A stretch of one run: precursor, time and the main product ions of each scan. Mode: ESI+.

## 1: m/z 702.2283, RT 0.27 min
	145.049=3%
	163.061=5%
	191.040=6%
	200.044=4%
	263.061=6%
	272.065=10%
	281.074=10%
	321.048=5%
	325.112=3%
	344.083=5%
	353.091=21%
	362.097=100%
	363.099=7%
	365.105=51%

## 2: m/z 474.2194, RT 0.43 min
	85.029=5%
	86.097=28%
	87.100=2%
	91.039=3%
	97.028=7%
	127.040=2%
	132.103=100%
	133.105=11%
	138.063=2%
	145.050=12%
	147.048=2%
	163.062=7%
	181.066=3%
	230.136=2%

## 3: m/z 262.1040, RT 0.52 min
	98.977=12%
	99.025=10%
	113.034=99%
	117.070=12%
	126.059=11%
	137.997=11%
	143.032=10%
	149.008=10%
	156.040=47%
	182.058=100%
	200.066=27%
	215.107=12%
	226.080=15%
	245.092=15%

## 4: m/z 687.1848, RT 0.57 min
	97.032=2%
	115.040=2%
	127.039=4%
	145.050=11%
	163.061=19%
	164.061=4%
	189.039=100%
	190.041=10%
	207.049=16%
	208.048=2%
	230.071=2%
	242.022=2%
	325.116=2%
	355.089=3%

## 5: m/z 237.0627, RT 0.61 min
	97.028=40%
	97.969=27%
	98.976=44%
	110.978=44%
	112.992=30%
	141.072=33%
	142.068=30%
	157.064=100%
	158.995=45%
	194.089=27%
	196.111=33%
	212.071=48%
	212.105=55%
	230.079=30%

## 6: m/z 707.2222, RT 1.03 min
	138.053=11%
	168.087=7%
	186.074=7%
	204.088=11%
	334.058=8%
	363.134=7%
	365.106=100%
	366.108=15%
	367.113=10%
	391.108=7%
	398.054=7%
	455.021=6%
	463.917=7%
	644.004=8%

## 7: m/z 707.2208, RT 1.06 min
	97.031=16%
	163.059=13%
	203.054=9%
	204.087=14%
	223.261=10%
	320.982=10%
	365.106=100%
	366.111=17%
	367.111=20%
	518.042=11%
	528.377=9%
	550.859=9%
	576.909=10%
	645.018=10%

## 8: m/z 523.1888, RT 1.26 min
	91.041=11%
	163.061=10%
	181.073=100%
	182.076=30%
	191.034=10%
	198.023=12%
	246.982=11%
	270.075=12%
	365.182=12%
	390.880=10%
	398.946=10%
	400.791=10%
	431.119=11%
	502.355=10%

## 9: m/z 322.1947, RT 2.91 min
	99.045=30%
	102.091=100%
	123.117=53%
	128.108=20%
	136.929=20%
	145.050=92%
	154.941=22%
	159.028=31%
	184.169=23%
	193.138=28%
	202.108=86%
	203.055=48%
	260.113=75%
	302.197=25%

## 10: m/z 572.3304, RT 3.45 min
	110.072=46%
	183.149=100%
	184.152=31%
	205.117=23%
	211.146=47%
	252.108=19%
	282.182=24%
	308.186=16%
	352.203=16%
	365.207=27%
	365.711=24%
	456.263=15%
	502.266=18%
	519.274=22%

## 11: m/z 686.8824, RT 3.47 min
	110.071=34%
	119.082=91%
	183.152=56%
	195.077=63%
	211.144=29%
	230.113=82%
	252.114=46%
	265.123=40%
	282.180=100%
	308.183=30%
	365.207=25%
	448.234=23%
	572.334=38%
	615.351=30%

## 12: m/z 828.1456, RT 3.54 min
	110.070=19%
	133.060=25%
	136.075=100%
	185.090=17%
	197.133=17%
	201.124=20%
	213.088=42%
	310.171=18%
	367.164=16%
	369.185=24%
	482.265=31%
	610.336=69%
	773.398=20%
	774.399=25%

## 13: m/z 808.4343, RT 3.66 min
	110.071=48%
	136.076=69%
	169.134=59%
	183.150=73%
	205.119=63%
	211.144=44%
	212.101=57%
	252.109=66%
	280.166=65%
	282.182=67%
	476.236=48%
	476.739=75%
	578.268=67%
	691.353=100%

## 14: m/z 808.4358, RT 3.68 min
	110.072=54%
	169.133=76%
	183.149=72%
	205.119=51%
	211.146=68%
	230.114=63%
	252.109=100%
	266.123=48%
	280.166=96%
	427.710=59%
	476.237=54%
	578.269=47%
	691.350=92%
	729.406=55%

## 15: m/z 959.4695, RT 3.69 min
	86.097=3%
	171.111=3%
	183.150=35%
	184.150=5%
	189.123=6%
	211.145=16%
	286.176=100%
	287.177=30%
	385.247=6%
	666.964=4%
	798.412=3%
	858.902=10%
	880.452=4%
	901.911=3%

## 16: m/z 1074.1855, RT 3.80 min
	86.098=6%
	183.153=31%
	189.119=10%
	211.143=31%
	212.150=8%
	244.093=8%
	286.175=100%
	287.178=29%
	288.190=8%
	355.133=7%
	385.244=15%
	697.969=8%
	775.328=8%
	802.340=8%

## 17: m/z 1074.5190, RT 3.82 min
	138.139=16%
	183.151=20%
	187.073=13%
	212.146=14%
	286.176=100%
	478.797=15%
	663.355=14%
	698.636=14%
	805.863=15%
	816.859=13%
	851.215=19%
	871.289=17%
	898.476=15%
	1061.846=17%

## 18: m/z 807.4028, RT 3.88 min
	159.115=24%
	183.151=26%
	185.037=22%
	185.126=18%
	189.125=25%
	203.062=25%
	211.143=50%
	212.150=24%
	226.125=22%
	286.177=100%
	287.181=20%
	322.994=14%
	446.181=16%
	515.199=15%

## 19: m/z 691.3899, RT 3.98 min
	169.134=66%
	183.149=100%
	197.131=45%
	199.182=77%
	205.120=44%
	211.144=65%
	227.174=92%
	228.180=45%
	252.110=69%
	280.168=46%
	298.178=43%
	365.200=52%
	379.175=69%
	501.804=46%

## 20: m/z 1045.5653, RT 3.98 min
	136.074=41%
	169.134=52%
	183.151=41%
	197.130=51%
	230.111=55%
	243.111=100%
	372.153=59%
	426.239=39%
	485.240=48%
	572.327=39%
	645.332=45%
	687.384=39%
	782.908=42%
	862.475=43%

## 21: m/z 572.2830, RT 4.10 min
	98.987=14%
	145.110=18%
	151.115=13%
	155.013=31%
	165.127=19%
	166.058=15%
	173.022=15%
	184.074=100%
	202.106=17%
	229.144=30%
	277.217=13%
	309.112=18%
	319.124=15%
	351.258=33%

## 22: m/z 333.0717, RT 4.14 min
	92.050=14%
	108.047=13%
	124.119=12%
	156.082=13%
	157.020=12%
	157.084=13%
	157.104=12%
	177.052=20%
	217.987=14%
	233.027=14%
	248.070=12%
	311.088=11%
	331.227=11%
	333.069=100%

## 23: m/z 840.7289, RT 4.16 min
	110.072=39%
	169.136=60%
	183.151=59%
	197.130=37%
	199.185=52%
	205.119=100%
	211.149=34%
	227.179=39%
	243.114=44%
	280.167=53%
	333.070=42%
	448.238=45%
	598.347=35%
	712.400=37%

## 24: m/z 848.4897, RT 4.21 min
	86.097=36%
	129.103=63%
	185.091=34%
	213.159=52%
	227.175=36%
	231.172=68%
	326.243=44%
	521.265=53%
	570.285=100%
	570.788=51%
	619.818=72%
	620.329=65%
	676.363=59%
	676.862=63%

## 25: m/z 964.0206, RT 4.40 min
	115.087=43%
	198.125=36%
	226.119=96%
	229.157=46%
	280.165=36%
	328.165=36%
	339.199=100%
	341.138=40%
	454.262=37%
	507.223=45%
	604.287=43%
	845.414=34%
	846.426=34%
	964.015=45%

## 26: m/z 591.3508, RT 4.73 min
	91.055=2%
	104.107=1%
	105.069=5%
	117.071=4%
	129.077=2%
	155.087=2%
	179.085=2%
	191.086=3%
	218.107=2%
	233.133=19%
	234.137=5%
	278.191=100%
	279.195=21%
	280.198=3%

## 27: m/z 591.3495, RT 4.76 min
	104.111=14%
	117.067=11%
	184.073=15%
	191.082=14%
	200.129=10%
	203.087=10%
	215.016=11%
	233.135=34%
	234.142=13%
	278.190=100%
	279.194=32%
	337.982=12%
	468.863=10%
	577.253=9%

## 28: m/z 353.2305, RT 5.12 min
	95.089=13%
	97.068=12%
	107.089=12%
	121.070=12%
	125.003=14%
	133.107=11%
	151.115=12%
	191.113=15%
	248.121=12%
	258.916=11%
	265.084=11%
	266.101=13%
	312.896=11%
	353.230=100%

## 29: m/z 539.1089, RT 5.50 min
	104.107=26%
	184.073=59%
	185.074=13%
	337.277=13%
	352.262=14%
	378.866=11%
	409.087=11%
	422.081=13%
	450.084=15%
	466.808=11%
	469.095=13%
	482.074=12%
	518.337=18%
	539.112=100%

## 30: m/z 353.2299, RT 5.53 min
	131.002=12%
	142.982=9%
	148.092=10%
	149.011=9%
	189.110=10%
	189.975=10%
	204.111=10%
	229.958=9%
	230.138=21%
	295.080=9%
	297.136=12%
	313.945=11%
	351.216=12%
	353.229=100%

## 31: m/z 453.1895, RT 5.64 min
	109.100=6%
	118.973=6%
	119.146=6%
	133.075=7%
	135.078=7%
	155.950=6%
	261.086=6%
	285.105=5%
	319.113=12%
	321.136=6%
	348.920=6%
	371.884=6%
	449.930=6%
	453.188=100%

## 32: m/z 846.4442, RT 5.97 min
	107.086=4%
	119.086=100%
	120.090=11%
	129.055=6%
	135.081=34%
	136.084=8%
	147.066=8%
	281.140=27%
	282.146=8%
	295.117=3%
	415.212=50%
	416.213=21%
	437.194=62%
	438.194=4%

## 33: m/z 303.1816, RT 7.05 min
	118.999=21%
	121.015=30%
	137.009=57%
	138.012=15%
	141.072=14%
	153.004=48%
	154.009=12%
	155.019=50%
	156.997=14%
	158.022=11%
	171.014=100%
	172.013=12%
	219.088=21%
	221.100=21%

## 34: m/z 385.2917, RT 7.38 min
	102.948=9%
	119.081=10%
	130.994=9%
	139.094=9%
	150.056=9%
	165.098=10%
	172.027=10%
	175.149=9%
	194.112=10%
	248.970=10%
	268.164=8%
	303.191=11%
	324.324=17%
	385.290=100%

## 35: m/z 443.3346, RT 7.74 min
	89.058=2%
	133.093=2%
	165.088=2%
	172.093=2%
	196.987=2%
	248.146=2%
	260.846=2%
	261.129=2%
	304.906=2%
	357.200=2%
	359.047=2%
	421.344=2%
	441.291=2%
	443.335=100%

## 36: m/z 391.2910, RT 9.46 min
	68.054=10%
	121.031=9%
	131.092=9%
	137.099=17%
	142.147=9%
	149.026=100%
	151.034=18%
	158.967=9%
	184.895=63%
	186.116=10%
	186.922=12%
	226.956=9%
	389.257=15%
	389.351=13%

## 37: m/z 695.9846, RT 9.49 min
	87.045=79%
	115.079=55%
	117.092=66%
	157.124=93%
	184.896=59%
	200.129=78%
	203.130=55%
	204.140=65%
	242.858=62%
	399.252=84%
	646.440=76%
	646.951=100%
	675.453=62%
	675.955=72%

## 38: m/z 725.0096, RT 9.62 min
	87.048=100%
	88.050=34%
	117.092=65%
	145.092=49%
	163.048=34%
	175.139=36%
	203.136=43%
	252.932=35%
	255.170=35%
	284.819=39%
	330.863=34%
	335.260=34%
	417.252=61%
	704.990=34%

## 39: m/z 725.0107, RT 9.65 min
	87.046=100%
	118.101=46%
	200.122=41%
	203.136=57%
	262.175=52%
	341.202=55%
	365.115=41%
	405.488=40%
	417.262=77%
	591.386=52%
	649.422=40%
	675.464=38%
	704.984=61%
	721.041=38%

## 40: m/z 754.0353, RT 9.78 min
	87.047=100%
	88.051=25%
	119.087=21%
	157.126=30%
	175.140=23%
	203.137=64%
	215.168=24%
	261.176=26%
	284.824=30%
	291.228=25%
	319.219=21%
	399.247=22%
	417.259=26%
	528.388=22%

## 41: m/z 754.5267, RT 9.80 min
	87.046=100%
	88.051=17%
	117.095=38%
	148.984=16%
	200.126=24%
	203.129=43%
	229.145=24%
	254.109=24%
	341.199=31%
	417.246=17%
	475.290=20%
	631.411=18%
	733.503=35%
	733.997=21%

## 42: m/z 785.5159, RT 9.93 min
	84.910=9%
	87.042=13%
	99.082=15%
	145.086=13%
	148.981=10%
	200.121=15%
	203.131=8%
	226.955=9%
	261.166=11%
	365.111=12%
	650.407=8%
	762.519=10%
	765.500=9%
	785.515=100%

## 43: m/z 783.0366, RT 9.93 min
	87.046=100%
	117.094=58%
	145.088=27%
	200.123=45%
	203.127=90%
	233.177=43%
	258.165=35%
	261.180=27%
	399.233=28%
	417.244=35%
	457.273=30%
	475.286=28%
	763.012=28%
	779.518=25%

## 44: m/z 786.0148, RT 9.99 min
	87.045=18%
	145.087=12%
	146.980=10%
	158.965=11%
	184.076=13%
	201.123=11%
	226.949=24%
	299.007=15%
	319.213=10%
	365.099=19%
	649.424=11%
	762.519=13%
	763.011=17%
	786.016=100%

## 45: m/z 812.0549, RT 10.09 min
	87.044=100%
	117.091=48%
	157.121=32%
	200.125=51%
	203.130=40%
	204.131=52%
	233.173=33%
	261.171=43%
	313.203=39%
	342.207=31%
	417.244=32%
	808.531=47%
	809.536=36%
	812.064=37%

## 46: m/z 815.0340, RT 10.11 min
	87.046=11%
	145.088=17%
	157.122=6%
	203.127=13%
	226.949=6%
	255.157=8%
	261.168=7%
	365.107=6%
	423.263=6%
	475.288=7%
	649.434=6%
	719.186=6%
	766.505=7%
	815.033=100%

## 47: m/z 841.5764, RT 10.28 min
	87.044=100%
	115.075=36%
	117.092=37%
	157.125=40%
	200.119=43%
	203.131=79%
	226.956=41%
	261.174=46%
	341.195=56%
	417.244=48%
	460.767=37%
	475.283=34%
	591.367=39%
	765.488=43%

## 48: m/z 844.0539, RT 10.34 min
	158.970=16%
	170.117=14%
	193.042=14%
	200.119=28%
	203.129=18%
	205.101=12%
	233.046=13%
	297.003=12%
	324.919=12%
	399.237=14%
	417.245=14%
	533.325=22%
	649.415=13%
	844.055=100%

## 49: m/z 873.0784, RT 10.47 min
	87.046=16%
	88.050=9%
	99.082=8%
	162.997=8%
	197.125=9%
	200.120=12%
	229.140=9%
	262.186=10%
	320.217=11%
	323.148=9%
	429.283=13%
	573.364=9%
	649.411=12%
	873.077=100%

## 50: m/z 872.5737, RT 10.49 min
	87.045=19%
	99.077=25%
	118.092=15%
	200.125=24%
	203.127=31%
	229.141=38%
	261.172=21%
	341.191=17%
	475.289=21%
	533.339=16%
	649.403=16%
	707.457=19%
	850.076=17%
	872.575=100%

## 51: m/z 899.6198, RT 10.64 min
	87.044=100%
	90.974=23%
	145.088=23%
	200.121=83%
	206.137=23%
	229.143=35%
	257.045=26%
	258.160=36%
	341.194=25%
	417.232=29%
	475.294=27%
	515.311=29%
	881.575=26%
	899.616=33%

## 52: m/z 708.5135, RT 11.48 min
	439.203=18%
	495.268=96%
	496.270=24%
	497.279=7%
	551.330=90%
	552.332=35%
	553.331=9%
	607.394=100%
	608.397=51%
	609.400=8%
	663.457=64%
	664.457=34%
	665.466=10%
	666.458=7%

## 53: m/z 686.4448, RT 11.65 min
	90.978=27%
	133.086=23%
	221.004=23%
	244.170=22%
	281.002=30%
	303.014=23%
	365.221=24%
	399.242=22%
	424.795=22%
	452.785=23%
	681.250=25%
	683.449=24%
	683.936=22%
	686.443=100%

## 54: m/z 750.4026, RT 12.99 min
	88.048=5%
	90.978=6%
	133.084=5%
	203.131=6%
	251.129=5%
	679.455=5%
	693.355=5%
	709.379=100%
	710.382=46%
	711.379=53%
	712.383=24%
	713.376=5%
	747.505=5%
	748.525=6%

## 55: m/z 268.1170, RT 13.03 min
	87.044=26%
	98.984=19%
	101.062=100%
	102.065=18%
	112.079=17%
	123.086=17%
	163.077=15%
	172.096=34%
	184.978=15%
	185.000=15%
	186.031=16%
	186.112=29%
	225.152=19%
	226.254=15%

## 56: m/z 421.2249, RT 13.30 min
	90.976=26%
	118.974=18%
	127.079=18%
	146.983=16%
	148.983=100%
	158.963=31%
	165.002=17%
	188.043=18%
	216.966=25%
	223.057=17%
	245.116=17%
	287.170=21%
	394.162=21%
	421.228=41%

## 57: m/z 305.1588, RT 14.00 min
	136.110=8%
	161.065=8%
	172.091=7%
	180.013=7%
	182.075=9%
	195.092=8%
	200.144=10%
	205.130=8%
	212.242=12%
	214.149=7%
	221.087=8%
	223.036=7%
	234.223=7%
	305.159=100%

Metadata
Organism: Homo sapiens
MS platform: maXis
Method: RPLC positive mode, maXis impact HD
Material: breast milk
Study: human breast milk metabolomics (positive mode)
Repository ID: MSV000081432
